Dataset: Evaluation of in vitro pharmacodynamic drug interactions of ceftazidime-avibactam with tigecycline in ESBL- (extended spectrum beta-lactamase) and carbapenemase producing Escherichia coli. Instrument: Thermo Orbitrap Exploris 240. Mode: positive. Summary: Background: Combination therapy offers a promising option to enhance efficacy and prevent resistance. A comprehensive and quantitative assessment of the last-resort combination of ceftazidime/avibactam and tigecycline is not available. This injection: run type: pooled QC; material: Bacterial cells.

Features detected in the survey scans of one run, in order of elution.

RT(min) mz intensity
13.29 130.0860 1.8e8
13.29 86.0962 7.0e7
13.29 84.0806 3.1e7
13.29 103.1228 2.8e7
13.29 129.1021 1.2e7
13.29 153.1327 6.3e6
13.34 86.0963 1.9e8
13.34 122.0810 1.4e7
13.34 87.0996 1.1e7
13.35 86.0962 1.7e8
13.39 86.0963 1.7e8
13.39 103.1228 7.3e7
13.42 262.1395 6.5e6
13.42 87.0997 6.4e6
13.46 116.0705 1.6e7
13.46 122.0810 1.6e7
13.51 122.0810 1.6e7
13.52 285.1190 2.3e7
13.54 303.1771 4.1e7
13.54 116.0704 1.7e7
13.60 116.0704 1.7e7
13.60 122.0810 1.6e7
13.68 246.1558 5.1e7
13.68 133.0969 8.0e6
13.71 133.0969 2.8e7
13.74 116.0704 3.6e7
13.74 115.0864 7.6e6
13.78 257.1969 7.1e7
13.78 86.0963 9.6e6
13.83 275.1711 7.6e6
13.88 276.1662 6.0e7
13.88 122.0810 1.5e7
13.91 132.1017 6.2e6
13.94 218.1496 1.1e8
13.97 246.1558 1.4e7
14.00 147.1126 2.3e7
14.00 130.0860 9.4e6
14.02 86.0963 6.7e6
14.06 116.0704 1.7e7
14.06 232.1402 1.7e7
14.09 122.0810 1.5e7
14.11 248.1602 6.0e7
14.14 186.0160 7.7e6
14.18 122.0809 1.3e7
14.20 304.1611 2.3e7
14.23 262.1506 7.2e6
14.26 116.0704 1.7e7
14.28 217.1180 7.5e6
14.29 204.1340 1.7e7
14.29 305.1338 1.2e7
14.35 276.1550 3.5e7
14.43 234.1446 1.4e7
14.46 262.1506 3.0e7
14.49 72.0806 9.6e6
14.51 397.2552 1.5e8
14.51 116.0704 1.7e7
14.51 122.0810 1.4e7
14.51 72.0806 1.4e7
14.52 199.1313 7.8e6
14.57 72.0806 2.6e7
14.57 416.2975 7.2e6
14.58 276.1550 1.4e8
14.58 304.1611 9.7e7
14.63 116.0704 1.5e7
14.66 234.1445 8.8e7
14.69 116.0705 1.5e7
14.85 122.0810 1.2e7
14.89 262.1507 1.8e7
14.91 234.1446 6.1e7
14.95 116.0705 1.5e7
15.05 232.1402 2.2e7
15.05 122.0810 1.2e7
15.08 204.1340 6.4e6
15.09 116.0704 1.5e7
15.11 255.1548 1.6e7
15.12 204.1340 2.1e7
15.14 276.1550 6.9e6
15.24 116.0704 1.5e7
15.24 122.0810 1.2e7
15.24 388.2915 1.1e7
15.29 397.2554 1.7e7
15.35 122.0810 1.1e7
15.38 116.0705 1.4e7
15.40 122.0810 1.1e7
15.43 116.0704 1.5e7
15.46 122.0809 1.1e7
15.71 122.0810 1.2e7
15.72 116.0704 1.4e7
15.75 388.2914 6.2e7
15.75 194.6494 1.0e7
15.88 116.0704 1.3e7
15.88 122.0809 1.1e7
15.95 116.0704 1.5e7
15.95 122.0810 1.2e7
15.98 116.0704 1.4e7
16.00 374.2756 1.2e8
16.00 187.6415 1.5e7
16.08 517.3337 8.2e6
16.08 259.1706 7.4e6
16.23 116.0704 1.3e7
16.25 116.0705 1.3e7
16.34 116.0704 1.3e7
16.35 122.0809 1.1e7
16.37 116.0704 1.4e7
16.55 122.0809 1.0e7
16.61 284.1713 5.7e7
16.65 116.0704 1.4e7
16.66 122.0809 1.0e7
16.71 116.0704 1.2e7
16.72 151.0350 1.6e7
16.86 122.0811 9.1e6
16.92 116.0704 1.3e7
16.92 122.0809 9.9e6
17.02 312.1774 1.6e7
17.02 122.0809 9.7e6
17.05 284.1712 1.3e8
17.11 116.0704 1.4e7
17.15 116.0705 1.3e7
17.15 122.0809 1.1e7
17.25 116.0704 1.3e7
17.34 116.0704 1.3e7
17.43 116.0704 1.3e7
17.43 122.0809 9.8e6
17.51 116.0705 1.3e7
17.56 116.0704 1.4e7
17.56 122.0810 1.0e7
17.68 116.0704 1.4e7
17.73 122.0809 9.8e6
17.76 122.0809 1.0e7
17.79 116.0704 1.4e7
17.80 122.0809 1.1e7
17.93 116.0704 1.3e7
17.99 116.0704 1.3e7
18.22 116.0704 1.3e7
18.28 122.0809 1.0e7
18.36 116.0704 1.4e7
18.41 116.0704 1.4e7
18.45 116.0704 1.4e7
18.48 122.0809 9.0e6
18.59 116.0703 1.3e7
18.61 122.0809 8.8e6
18.62 116.0704 1.4e7
18.62 122.0809 9.1e6
18.75 116.0704 1.4e7
18.82 116.0704 1.4e7
18.85 116.0704 1.4e7
18.89 122.0809 8.3e6
18.96 116.0704 1.4e7
18.98 122.0809 8.1e6
19.24 116.0704 1.4e7
19.24 122.0809 7.9e6
19.30 116.0704 1.3e7
19.34 122.0809 7.4e6
19.37 122.0809 7.5e6
19.41 116.0704 1.3e7
19.41 122.0809 7.3e6
19.47 122.0809 7.5e6
19.49 116.0704 1.3e7
19.52 116.0704 1.3e7
19.61 122.0809 7.3e6
19.72 116.0703 1.3e7
19.81 122.0809 6.7e6
19.84 116.0703 1.2e7
19.89 116.0704 1.3e7
19.89 122.0809 7.1e6
